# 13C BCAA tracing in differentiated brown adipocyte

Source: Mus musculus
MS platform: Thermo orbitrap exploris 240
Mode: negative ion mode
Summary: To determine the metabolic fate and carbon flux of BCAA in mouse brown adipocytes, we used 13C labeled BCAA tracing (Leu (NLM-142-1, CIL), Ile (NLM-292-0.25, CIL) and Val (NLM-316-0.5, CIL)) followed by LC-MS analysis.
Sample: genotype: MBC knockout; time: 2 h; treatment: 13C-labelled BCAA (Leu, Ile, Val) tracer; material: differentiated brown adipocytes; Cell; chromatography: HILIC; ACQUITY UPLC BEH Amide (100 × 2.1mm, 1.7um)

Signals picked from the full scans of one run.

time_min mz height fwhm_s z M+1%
0.64 126.9957 6.2e5 3 - -
0.64 232.9247 6.0e5 9 - -
0.64 203.0868 4.7e5 3 - -
0.64 251.0597 4.2e5 3 - -
0.64 79.9573 2.4e5 21 - -
0.64 292.9461 2.0e5 5 - -
0.64 281.1250 1.6e5 4 - -
0.64 201.0708 1.6e5 7 - -
0.64 412.9045 9.7e4 8 - -
0.65 172.9579 8.0e5 5 - -
0.65 458.2065 6.0e5 3 - -
0.65 377.0729 5.1e5 3 - -
0.65 254.9613 4.3e5 5 - -
0.65 314.9280 3.7e5 4 - -
0.65 167.9317 3.1e5 6 - -
0.65 460.2036 2.2e5 3 - -
0.65 154.9475 2.0e5 5 - -
0.65 188.9863 1.9e5 4 - -
0.65 139.0071 1.8e5 3 - -
0.65 336.9644 1.7e5 5 - -
0.65 396.9306 1.6e5 5 - -
0.65 138.9707 1.5e5 10 - -
0.65 130.0138 1.3e5 17 - -
0.65 169.9289 1.3e5 7 - -
0.65 196.9943 1.1e5 18 - -
0.67 169.0870 5.7e5 3 - -
0.67 246.0079 3.4e5 3 - -
0.67 166.0146 2.5e5 7 - -
0.67 114.9948 2.1e5 11 - -
0.67 121.9719 1.1e5 5 - -
0.68 149.0096 7.9e5 4 - -
0.68 431.3015 4.7e5 3 - -
0.68 155.0615 3.2e5 4 - -
0.68 237.1497 2.1e5 5 - -
0.68 137.9406 2.1e5 6 - -
0.68 483.2966 1.8e5 5 - -
0.70 130.9442 7.9e5 12 - -
0.70 115.9208 7.4e5 12 - -
0.70 135.9452 5.0e5 5 - -
0.70 193.0871 4.8e5 3 - -
0.70 181.0507 4.3e5 3 - -
0.70 213.0154 2.6e5 4 - -
0.70 131.9444 1.0e5 13 - -
0.71 177.0406 9.1e5 4 - -
0.71 401.2907 8.4e5 3 - -
0.71 207.0121 7.4e5 3 - -
0.71 196.0252 6.7e5 4 - -
0.71 202.0868 5.4e5 3 - -
0.71 154.0636 5.0e5 3 - -
0.71 267.1272 4.8e5 3 - -
0.71 202.0701 4.5e5 8 - -
0.71 155.0714 3.9e5 4 - -
0.71 202.0682 3.1e5 3 - -
0.71 221.0669 2.4e5 6 - -
0.71 179.0714 2.3e5 8 - -
0.71 98.0247 2.1e5 4 - -
0.71 339.3264 1.4e5 3 - -
0.72 180.9198 7.6e5 3 - -
0.72 269.2124 6.3e5 3 - -
0.72 340.2101 6.0e5 3 - -
0.72 157.1233 5.5e5 3 - -
0.72 271.2280 4.9e5 3 - -
0.72 226.9067 4.4e5 3 - -
0.72 235.1817 3.4e5 3 - -
0.72 142.0203 2.4e5 17 - -
0.72 368.2414 1.9e5 5 - -
0.72 193.0507 1.8e5 7 - -
0.72 151.0432 1.8e5 4 - -
0.72 415.3211 1.6e5 5 - -
0.72 180.0337 1.5e5 3 - -
0.72 99.0070 9.5e4 5 - -
0.72 136.8918 8.9e4 7 - -
0.74 119.9470 5.6e5 11 - -
0.74 134.8947 2.5e5 9 - -
0.74 235.9737 2.1e5 6 - -
0.74 236.9923 2.0e5 4 - -
0.74 203.0231 1.8e5 3 - -
0.74 204.9244 1.5e5 27 - -
0.74 263.1137 1.4e5 3 - -
0.74 143.0714 8.5e4 6 - -
0.75 316.9213 6.4e5 3 - -
0.75 225.9267 5.6e5 3 - -
0.75 143.9915 5.5e5 16 - -
0.75 163.0400 4.7e5 4 1 11
0.75 243.8994 4.4e5 3 - -
0.75 244.8973 3.8e5 2 - -
0.75 284.9705 3.8e5 4 - -
0.75 116.9725 2.6e5 11 - -
0.75 332.8954 2.5e5 7 - -
0.75 286.9675 2.4e5 4 - -
0.75 203.9624 2.3e5 10 - -
0.75 119.0170 2.2e5 22 - -
0.75 169.0174 2.0e5 5 - -
0.75 417.8725 1.9e5 6 - -
0.75 245.8949 1.7e5 5 - -
0.75 247.9176 1.3e5 8 - -
0.75 148.9701 7.7e4 8 - -
0.75 118.9696 7.4e4 11 - -
0.75 305.8764 7.1e4 20 - -
0.77 160.9744 8.2e5 6 1 8
0.77 253.1115 3.3e5 5 - -
0.77 287.9450 2.7e5 5 - -
0.77 124.9840 2.0e5 9 - -
0.77 289.9421 1.7e5 5 - -
0.77 242.1010 1.3e5 3 - -
0.77 234.9759 7.9e4 4 - -
0.78 204.9812 8.8e5 7 1 9
0.78 292.0151 1.9e5 6 - -
0.78 294.0122 1.2e5 6 - -
0.78 225.1108 1.1e5 8 - -
0.78 159.9807 1.0e5 5 - -
0.78 355.0101 1.0e5 7 - -
0.78 262.9230 1.0e5 5 - -
0.78 298.9552 8.0e4 8 - -
0.79 126.9360 2.6e5 9 - -
0.79 299.0823 1.7e5 8 - -
0.79 209.0454 1.0e5 5 - -
0.79 216.0755 9.9e4 13 - -
0.79 260.9259 8.9e4 7 - -
0.79 228.0336 7.8e4 9 - -
0.79 329.9889 7.3e4 3 - -
0.79 237.0803 6.8e4 8 - -
0.81 248.0801 7.9e4 10 - -
0.81 168.9893 6.7e4 21 - -
0.81 175.0683 6.2e4 9 - -
0.82 263.1290 2.2e5 8 - -
0.82 135.0676 1.1e5 4 - -
0.82 361.0319 8.1e4 9 - -
0.82 563.3902 7.4e4 6 - -
0.82 337.0239 7.2e4 4 - -
0.84 137.0801 6.0e5 5 - -
0.85 144.1112 7.7e4 8 - -
0.86 253.2174 8.3e5 4 1 18
0.86 193.0344 5.7e5 14 - -
0.86 195.0317 1.9e5 14 - -
0.86 413.2979 1.8e5 6 - -
0.86 162.9932 1.6e5 3 - -
0.86 211.0588 1.3e5 15 - -
0.86 305.0312 1.1e5 13 - -
0.86 278.0123 1.0e5 10 - -
0.86 209.0086 1.0e5 15 - -
0.86 375.1436 9.0e4 8 - -
0.86 451.2058 7.3e4 7 - -
0.88 309.1152 2.0e5 11 - -
0.88 127.0038 1.6e5 7 - -
0.88 186.0774 1.4e5 22 - -
0.88 431.9941 1.1e5 13 - -
0.88 457.3032 1.1e5 8 - -
0.88 214.0333 9.2e4 12 - -
0.88 239.2017 9.1e4 3 - -
0.88 233.9731 8.4e4 9 - -
0.88 317.2507 7.2e4 5 - -
0.88 296.9689 6.7e4 9 - -
0.89 241.2174 3.8e5 5 - -
0.89 136.0801 1.6e5 16 - -
0.89 378.1182 1.2e5 9 - -
0.89 292.1378 9.3e4 9 - -
0.89 219.0502 8.4e4 12 - -
0.89 394.0925 7.6e4 2 - -
0.89 429.0193 6.2e4 12 - -
0.91 236.0274 2.7e5 14 - -
0.91 133.0692 2.5e5 17 - -
0.91 225.1861 1.7e5 4 - -
0.91 323.1900 1.4e5 3 - -
0.91 135.9709 9.1e4 13 - -
0.91 312.0939 7.4e4 6 - -
0.91 132.0457 7.3e4 12 - -
0.92 137.0801 8.9e5 13 - -
0.92 135.9451 5.1e5 56 - -
0.92 162.9399 4.3e5 23 - -
0.92 188.9460 3.8e5 6 - -
0.92 135.0679 2.6e5 10 - -
0.92 71.0139 1.7e5 4 - -
0.92 213.1859 1.7e5 4 - -
0.92 135.0978 8.3e4 9 - -
0.92 101.0608 7.8e4 22 - -
0.92 251.1138 7.6e4 5 - -
0.92 447.9682 7.4e4 11 - -
0.92 97.0044 7.2e4 15 - -
0.92 135.0557 6.2e4 10 - -
0.94 182.0460 6.6e5 4 - -
0.94 148.0405 3.5e5 21 - -
0.94 112.0041 3.4e5 10 - -
0.94 146.0247 2.3e5 20 - -
0.94 233.0530 2.2e5 14 - -
0.94 95.9523 1.9e5 4 - -
0.94 135.0844 1.8e5 13 - -
0.94 287.1210 1.2e5 13 - -
0.94 96.9601 6.7e4 16 - -
0.94 114.0197 6.6e4 9 - -
0.94 316.0359 6.2e4 11 - -
0.95 112.9551 6.5e5 4 - -
0.95 202.0882 3.3e5 8 - -
0.95 206.9969 2.9e5 15 - -
0.95 202.0668 2.5e5 10 - -
0.95 158.9391 2.2e5 17 - -
0.95 379.1970 1.9e5 5 - -
0.95 205.0718 1.8e5 5 - -
0.95 173.0721 1.4e5 4 - -
0.95 130.0139 1.4e5 7 - -
